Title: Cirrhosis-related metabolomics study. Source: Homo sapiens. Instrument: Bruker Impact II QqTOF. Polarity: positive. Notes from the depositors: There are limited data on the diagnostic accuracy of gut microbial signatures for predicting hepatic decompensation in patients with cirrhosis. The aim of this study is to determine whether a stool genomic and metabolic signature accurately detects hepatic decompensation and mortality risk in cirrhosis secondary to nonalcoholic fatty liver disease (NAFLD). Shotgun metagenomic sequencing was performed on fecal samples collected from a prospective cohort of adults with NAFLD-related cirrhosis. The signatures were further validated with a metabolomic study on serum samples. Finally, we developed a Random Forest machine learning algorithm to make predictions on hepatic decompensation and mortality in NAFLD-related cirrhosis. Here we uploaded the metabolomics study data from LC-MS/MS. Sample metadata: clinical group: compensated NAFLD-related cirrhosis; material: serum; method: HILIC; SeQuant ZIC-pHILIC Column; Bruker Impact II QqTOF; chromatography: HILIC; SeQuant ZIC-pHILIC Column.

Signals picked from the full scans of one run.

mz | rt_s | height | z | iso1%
328.139 | 467 | 1.2e3 | - | -
147.078 | 467 | 8.1e2 | - | -
807.569 | 467 | 7.8e2 | - | -
428.277 | 467 | 5.6e2 | - | -
706.585 | 467 | 4.9e2 | - | -
583.198 | 467 | 5.4e2 | - | -
756.556 | 467 | 4.7e2 | - | -
889.560 | 469 | 3.6e2 | - | -
702.565 | 471 | 1.4e3 | - | -
638.359 | 471 | 5.6e2 | - | -
811.603 | 471 | 5.3e2 | - | -
326.087 | 473 | 1.1e3 | - | -
413.142 | 473 | 1.2e3 | - | -
620.399 | 473 | 5.3e2 | - | -
268.103 | 476 | 6.6e2 | - | -
150.057 | 476 | 6.6e2 | - | -
121.072 | 476 | 5.1e2 | - | -
103.112 | 476 | 4.2e2 | - | -
123.066 | 476 | 1.9e3 | - | -
886.394 | 476 | 8.2e2 | - | -
680.481 | 476 | 5.7e2 | - | -
731.604 | 479 | 6.5e2 | - | -
496.190 | 481 | 6.3e2 | - | -
702.562 | 484 | 9.7e2 | - | -
433.713 | 484 | 7.3e2 | - | -
160.062 | 484 | 7.0e2 | - | -
363.286 | 484 | 5.3e2 | - | -
140.070 | 488 | 1.7e3 | - | -
222.098 | 488 | 9.7e2 | - | -
118.022 | 488 | 5.6e2 | - | -
459.254 | 488 | 4.7e2 | - | -
586.405 | 490 | 1.5e3 | - | -
257.148 | 490 | 8.3e2 | - | -
129.055 | 490 | 5.6e2 | - | -
204.087 | 491 | 2.4e3 | - | -
176.140 | 491 | 1.7e3 | - | -
613.422 | 491 | 7.7e2 | - | -
165.076 | 491 | 7.1e2 | - | -
186.076 | 491 | 6.8e2 | - | -
155.047 | 494 | 1.2e3 | - | -
179.046 | 497 | 8.5e2 | - | -
166.088 | 497 | 1.7e3 | - | -
180.087 | 502 | 7.5e2 | - | -
864.406 | 507 | 8.6e2 | - | -
147.078 | 508 | 5.6e2 | - | -
311.201 | 508 | 4.5e2 | - | -
105.030 | 510 | 1.5e3 | - | -
394.196 | 510 | 6.7e2 | - | -
73.011 | 511 | 1.8e3 | - | -
114.128 | 511 | 1.1e3 | - | -
103.050 | 511 | 6.6e2 | - | -
676.549 | 513 | 5.8e2 | - | -
295.129 | 513 | 1.1e3 | - | -
522.161 | 516 | 6.9e2 | - | -
102.092 | 516 | 6.7e2 | - | -
290.088 | 516 | 5.7e2 | - | -
197.130 | 518 | 9.9e2 | - | -
394.199 | 518 | 8.3e2 | - | -
99.045 | 519 | 5.3e2 | - | -
158.119 | 519 | 5.3e2 | - | -
135.066 | 521 | 1.2e3 | - | -
152.058 | 521 | 9.9e2 | - | -
513.739 | 521 | 6.9e2 | - | -
544.340 | 521 | 4.5e2 | - | -
134.028 | 522 | 2.3e3 | - | -
160.135 | 522 | 1.2e3 | - | -
522.153 | 522 | 9.8e2 | - | -
311.202 | 522 | 6.2e2 | - | -
117.056 | 522 | 5.3e2 | - | -
128.072 | 525 | 1.2e3 | - | -
189.093 | 525 | 1.0e3 | - | -
380.255 | 528 | 8.7e2 | - | -
144.103 | 528 | 4.1e2 | - | -
282.098 | 530 | 6.7e2 | - | -
806.561 | 533 | 1.2e3 | - | -
146.118 | 536 | 1.2e3 | - | -
498.346 | 536 | 5.7e2 | - | -
107.049 | 539 | 2.4e3 | - | -
179.006 | 539 | 1.3e3 | - | -
791.342 | 539 | 7.4e2 | - | -
100.112 | 539 | 7.0e2 | - | -
814.691 | 539 | 4.1e2 | - | -
921.426 | 542 | 1.2e3 | - | -
283.131 | 542 | 7.4e2 | - | -
767.310 | 545 | 8.8e2 | 2 | 90
790.341 | 546 | 2.4e3 | - | -
143.082 | 549 | 7.1e2 | - | -
759.844 | 552 | 1.7e3 | 2 | 54
526.244 | 552 | 1.2e3 | - | -
786.325 | 552 | 1.0e3 | - | -
221.093 | 552 | 9.6e2 | - | -
766.330 | 552 | 8.6e2 | - | -
222.097 | 552 | 4.7e2 | - | -
840.361 | 555 | 1.8e3 | - | -
200.129 | 555 | 1.5e3 | - | -
831.850 | 555 | 1.5e3 | - | -
840.858 | 555 | 8.1e2 | - | -
591.789 | 558 | 1.8e3 | 2 | 68
228.197 | 558 | 7.4e2 | - | -
756.554 | 558 | 6.9e2 | - | -
676.549 | 558 | 6.5e2 | - | -
768.590 | 558 | 5.2e2 | - | -
580.262 | 561 | 2.2e3 | 1 | 30
663.819 | 561 | 1.1e3 | - | -
734.566 | 561 | 8.2e2 | - | -
279.100 | 561 | 6.8e2 | - | -
810.598 | 564 | 2.2e3 | 1 | 57
94.065 | 564 | 1.6e3 | - | -
808.583 | 564 | 1.5e3 | - | -
731.606 | 564 | 1.4e3 | - | -
900.372 | 564 | 1.3e3 | - | -
729.590 | 564 | 1.2e3 | 1 | 39
732.556 | 564 | 1.1e3 | - | -
780.554 | 564 | 1.0e3 | - | -
750.849 | 564 | 1.0e3 | - | -
785.648 | 564 | 9.4e2 | - | -
215.140 | 564 | 7.4e2 | - | -
458.350 | 564 | 6.8e2 | - | -
834.594 | 564 | 6.7e2 | - | -
282.102 | 564 | 6.5e2 | - | -
144.066 | 566 | 2.3e3 | - | -
426.358 | 566 | 2.0e3 | - | -
154.054 | 566 | 1.1e3 | - | -
456.332 | 566 | 7.9e2 | - | -
813.622 | 566 | 5.6e2 | - | -
684.817 | 569 | 1.9e3 | - | -
241.154 | 572 | 1.6e3 | - | -
370.403 | 572 | 1.3e3 | - | -
102.092 | 572 | 1.1e3 | - | -
86.060 | 579 | 1.5e3 | - | -
136.049 | 582 | 2.4e3 | - | -
168.114 | 582 | 9.1e2 | - | -
88.040 | 587 | 1.9e3 | - | -
300.277 | 587 | 1.1e3 | - | -
187.097 | 590 | 2.0e3 | - | -
744.319 | 590 | 1.8e3 | 2 | 78
97.029 | 590 | 1.7e3 | - | -
160.109 | 590 | 1.2e3 | - | -
300.279 | 590 | 1.1e3 | - | -
109.029 | 590 | 1.0e3 | - | -
99.044 | 590 | 9.1e2 | - | -
263.063 | 590 | 7.4e2 | - | -
69.034 | 590 | 6.3e2 | - | -
768.850 | 593 | 2.0e3 | 2 | 71
146.093 | 593 | 1.5e3 | - | -
117.055 | 593 | 6.1e2 | - | -
119.090 | 593 | 4.6e2 | - | -
229.120 | 596 | 2.0e3 | - | -
141.041 | 596 | 1.0e3 | - | -
213.113 | 596 | 9.6e2 | - | -
159.051 | 596 | 7.6e2 | - | -
161.093 | 596 | 5.9e2 | - | -
157.171 | 599 | 1.6e3 | - | -
168.078 | 602 | 2.3e3 | - | -
699.281 | 602 | 1.8e3 | 2 | 67
655.283 | 602 | 1.5e3 | - | -
131.119 | 605 | 1.9e3 | - | -
663.796 | 605 | 1.1e3 | - | -
708.296 | 605 | 7.1e2 | - | -
152.033 | 608 | 1.2e3 | - | -
814.859 | 608 | 1.1e3 | 2 | 82
205.130 | 611 | 2.5e3 | - | -
462.186 | 611 | 5.6e2 | - | -
171.078 | 616 | 7.9e2 | - | -
552.063 | 619 | 2.6e3 | - | -
821.068 | 619 | 2.3e3 | - | -
93.066 | 619 | 2.2e3 | - | -
741.565 | 619 | 2.2e3 | - | -
113.108 | 619 | 2.2e3 | - | -
790.576 | 619 | 2.0e3 | - | -
738.571 | 619 | 2.0e3 | - | -
742.564 | 619 | 1.8e3 | 1 | 51
338.050 | 619 | 1.8e3 | - | -
611.057 | 619 | 1.8e3 | - | -
819.072 | 619 | 1.7e3 | - | -
820.068 | 619 | 1.7e3 | - | -
768.068 | 619 | 1.5e3 | - | -
503.051 | 619 | 1.5e3 | - | -
707.077 | 619 | 1.5e3 | - | -
767.064 | 619 | 1.4e3 | - | -
654.075 | 619 | 1.4e3 | - | -
818.072 | 619 | 1.4e3 | - | -
766.071 | 619 | 1.4e3 | - | -
873.077 | 619 | 1.2e3 | - | -
874.073 | 619 | 1.2e3 | - | -
666.057 | 619 | 1.2e3 | - | -
765.069 | 619 | 1.1e3 | - | -
495.065 | 619 | 1.1e3 | - | -
910.080 | 619 | 1.0e3 | - | -
601.071 | 619 | 1.0e3 | - | -
911.408 | 619 | 9.1e2 | - | -
85.029 | 619 | 7.7e2 | - | -
336.054 | 619 | 7.2e2 | - | -
817.076 | 619 | 7.1e2 | - | -
795.069 | 619 | 6.9e2 | - | -
393.051 | 619 | 6.3e2 | - | -
663.056 | 619 | 5.4e2 | - | -
711.568 | 619 | 5.3e2 | - | -
698.784 | 619 | 5.0e2 | - | -
739.566 | 622 | 2.3e3 | - | -
444.058 | 622 | 2.0e3 | - | -
150.077 | 622 | 2.0e3 | - | -
553.060 | 622 | 1.8e3 | - | -
148.005 | 622 | 1.6e3 | - | -
551.066 | 622 | 1.4e3 | - | -
789.573 | 622 | 1.3e3 | - | -
340.049 | 622 | 1.3e3 | - | -
872.079 | 622 | 1.2e3 | - | -
445.055 | 622 | 1.1e3 | - | -
555.058 | 622 | 1.1e3 | - | -
602.068 | 622 | 9.6e2 | - | -
607.559 | 622 | 9.5e2 | - | -
730.072 | 622 | 8.6e2 | - | -
912.074 | 622 | 8.4e2 | - | -
605.564 | 622 | 8.1e2 | - | -
579.560 | 622 | 7.8e2 | - | -
442.062 | 622 | 7.3e2 | - | -
712.567 | 622 | 6.3e2 | - | -
128.072 | 622 | 5.6e2 | - | -
448.052 | 625 | 1.7e3 | - | -
875.070 | 625 | 1.2e3 | 1 | 65
447.052 | 625 | 1.2e3 | - | -
721.054 | 625 | 1.0e3 | - | -
556.056 | 625 | 1.0e3 | - | -
181.039 | 625 | 9.4e2 | - | -
106.086 | 628 | 1.2e3 | - | -
130.098 | 631 | 2.3e3 | - | -
342.046 | 631 | 7.4e2 | - | -
175.073 | 633 | 1.0e3 | - | -
184.048 | 633 | 9.4e2 | - | -
603.790 | 633 | 4.0e2 | - | -
144.066 | 636 | 2.0e3 | - | -
332.140 | 636 | 1.9e3 | - | -
311.200 | 636 | 1.5e3 | - | -
113.001 | 636 | 8.7e2 | - | -
214.092 | 636 | 8.5e2 | - | -
758.572 | 636 | 8.2e2 | - | -
315.234 | 636 | 8.0e2 | - | -
733.332 | 639 | 2.3e3 | 2 | 92
145.050 | 639 | 2.2e3 | - | -
199.069 | 639 | 2.1e3 | - | -
332.144 | 639 | 1.9e3 | - | -
124.088 | 639 | 1.7e3 | - | -
328.139 | 639 | 1.4e3 | - | -
157.171 | 639 | 9.7e2 | - | -
248.114 | 639 | 9.4e2 | - | -
760.584 | 639 | 6.7e2 | - | -
252.108 | 642 | 2.1e3 | - | -
175.120 | 642 | 1.1e3 | - | -
298.101 | 642 | 5.8e2 | - | -
168.071 | 642 | 5.8e2 | - | -
126.103 | 642 | 5.4e2 | - | -
205.083 | 645 | 2.5e3 | - | -
234.098 | 645 | 2.2e3 | - | -
156.028 | 645 | 1.5e3 | - | -
156.077 | 645 | 6.5e2 | - | -
275.135 | 648 | 1.1e3 | - | -
338.191 | 648 | 5.0e2 | - | -
178.010 | 652 | 6.2e2 | - | -
274.090 | 652 | 4.9e2 | - | -
191.067 | 652 | 1.1e3 | - | -
390.193 | 652 | 7.3e2 | - | -
176.067 | 654 | 1.4e3 | - | -
221.089 | 656 | 6.8e2 | - | -
219.027 | 656 | 4.6e2 | - | -
169.059 | 656 | 1.3e3 | - | -
302.121 | 656 | 6.7e2 | - | -
291.119 | 658 | 1.2e3 | - | -
219.050 | 658 | 5.2e2 | - | -
331.111 | 659 | 1.5e3 | - | -
733.827 | 659 | 8.5e2 | - | -
203.077 | 659 | 8.3e2 | - | -
113.000 | 659 | 6.1e2 | - | -
201.061 | 659 | 5.9e2 | - | -
163.062 | 660 | 4.8e2 | - | -
288.075 | 663 | 9.1e2 | - | -
132.078 | 663 | 5.6e2 | - | -
98.976 | 664 | 2.3e3 | - | -
161.031 | 664 | 6.8e2 | - | -
159.051 | 665 | 1.1e3 | - | -
217.038 | 665 | 7.8e2 | - | -
140.002 | 665 | 5.5e2 | - | -
158.997 | 665 | 8.6e2 | - | -
157.018 | 666 | 1.5e3 | - | -
177.008 | 666 | 8.9e2 | - | -
175.029 | 667 | 1.2e3 | - | -
344.134 | 667 | 6.9e2 | - | -
270.065 | 668 | 7.2e2 | - | -
116.987 | 668 | 8.7e2 | - | -
945.366 | 669 | 7.3e2 | - | -
332.139 | 671 | 1.1e3 | - | -
219.054 | 671 | 5.1e2 | - | -
140.003 | 671 | 4.4e2 | - | -
472.685 | 671 | 1.9e3 | 2 | 46
961.383 | 671 | 9.8e2 | - | -
966.342 | 671 | 8.0e2 | 1 | 61
733.824 | 671 | 7.3e2 | - | -
338.158 | 671 | 7.2e2 | - | -
944.358 | 672 | 1.4e3 | - | -
276.149 | 672 | 5.5e2 | - | -
945.356 | 673 | 7.6e2 | - | -
116.987 | 676 | 7.3e2 | - | -
102.128 | 676 | 3.8e2 | - | -
247.210 | 676 | 5.2e2 | - | -
119.090 | 677 | 4.1e2 | - | -
203.076 | 678 | 5.2e2 | - | -
140.003 | 679 | 5.8e2 | - | -
338.155 | 679 | 5.6e2 | - | -
220.082 | 680 | 4.9e2 | - | -
128.072 | 681 | 5.7e2 | - | -
344.135 | 681 | 4.8e2 | - | -
175.030 | 681 | 7.3e2 | - | -
472.685 | 681 | 5.2e2 | - | -
201.062 | 682 | 5.1e2 | - | -
328.141 | 682 | 3.8e2 | - | -
132.078 | 686 | 5.2e2 | - | -
472.684 | 688 | 5.1e2 | - | -
212.096 | 690 | 5.6e2 | - | -
158.998 | 691 | 6.0e2 | - | -
177.009 | 691 | 5.4e2 | - | -
204.124 | 692 | 5.3e2 | - | -
344.134 | 693 | 3.8e2 | - | -
140.003 | 694 | 5.6e2 | - | -
201.984 | 696 | 4.8e2 | - | -
158.998 | 697 | 6.2e2 | - | -
304.162 | 699 | 9.4e2 | - | -
119.090 | 700 | 4.0e2 | - | -
228.196 | 700 | 4.0e2 | - | -
276.155 | 701 | 8.1e2 | - | -
86.097 | 701 | 4.0e2 | - | -
280.141 | 701 | 5.3e2 | - | -
311.198 | 702 | 3.7e2 | - | -
160.077 | 708 | 5.0e2 | - | -
141.041 | 709 | 5.0e2 | - | -
733.833 | 713 | 7.9e2 | - | -
86.097 | 721 | 4.1e2 | - | -
119.090 | 722 | 5.4e2 | - | -
212.095 | 722 | 5.9e2 | - | -
263.013 | 723 | 1.8e3 | - | -
151.984 | 724 | 6.3e2 | - | -
81.031 | 726 | 7.0e2 | - | -
311.201 | 729 | 5.4e2 | - | -
158.998 | 729 | 5.0e2 | - | -
157.975 | 729 | 3.8e2 | - | -
130.051 | 731 | 8.0e2 | - | -
298.052 | 731 | 1.6e3 | - | -
309.127 | 731 | 5.2e2 | - | -
332.141 | 732 | 1.3e3 | - | -
175.028 | 732 | 5.1e2 | - | -
102.128 | 734 | 4.5e2 | - | -
81.031 | 734 | 4.3e2 | - | -
203.077 | 735 | 6.3e2 | - | -
733.830 | 737 | 5.4e2 | - | -
309.130 | 738 | 3.9e2 | - | -
311.202 | 740 | 4.0e2 | - | -
157.172 | 742 | 4.9e2 | - | -
200.042 | 745 | 8.6e2 | - | -
83.022 | 749 | 1.4e3 | - | -
157.172 | 751 | 5.9e2 | - | -
111.056 | 752 | 2.4e3 | - | -
282.119 | 753 | 4.9e2 | - | -
171.097 | 754 | 1.5e3 | - | -
125.072 | 754 | 1.2e3 | - | -
178.060 | 757 | 2.4e3 | - | -
157.081 | 760 | 1.8e3 | - | -
86.097 | 760 | 5.5e2 | - | -
116.072 | 761 | 6.7e2 | - | -
282.120 | 761 | 4.9e2 | - | -
309.130 | 761 | 2.1e3 | - | -
147.078 | 761 | 1.7e3 | - | -
130.051 | 761 | 1.5e3 | - | -
593.006 | 766 | 2.4e3 | - | -
248.022 | 766 | 1.7e3 | - | -
478.010 | 766 | 1.7e3 | - | -
822.992 | 766 | 1.2e3 | - | -
135.025 | 766 | 1.0e3 | - | -
363.016 | 766 | 8.0e2 | - | -
312.203 | 766 | 7.2e2 | - | -
942.942 | 766 | 6.3e2 | - | -
707.995 | 769 | 1.8e3 | - | -
230.994 | 769 | 1.1e3 | - | -
116.003 | 769 | 1.1e3 | - | -
295.169 | 769 | 1.0e3 | - | -
535.507 | 769 | 8.0e2 | - | -
765.492 | 769 | 5.4e2 | - | -
314.224 | 770 | 1.2e3 | - | -
311.199 | 770 | 1.8e3 | - | -
652.982 | 770 | 4.0e2 | - | -
937.990 | 771 | 1.0e3 | - | -
313.217 | 771 | 6.9e2 | - | -
137.984 | 772 | 1.3e3 | - | -
159.052 | 772 | 4.9e2 | - | -
120.957 | 772 | 5.4e2 | - | -
228.196 | 773 | 6.0e2 | - | -
316.236 | 774 | 7.7e2 | - | -
102.128 | 774 | 4.2e2 | - | -
212.095 | 776 | 4.9e2 | - | -
130.051 | 777 | 1.3e3 | - | -
142.939 | 779 | 5.5e2 | - | -
108.056 | 781 | 1.0e3 | - | -
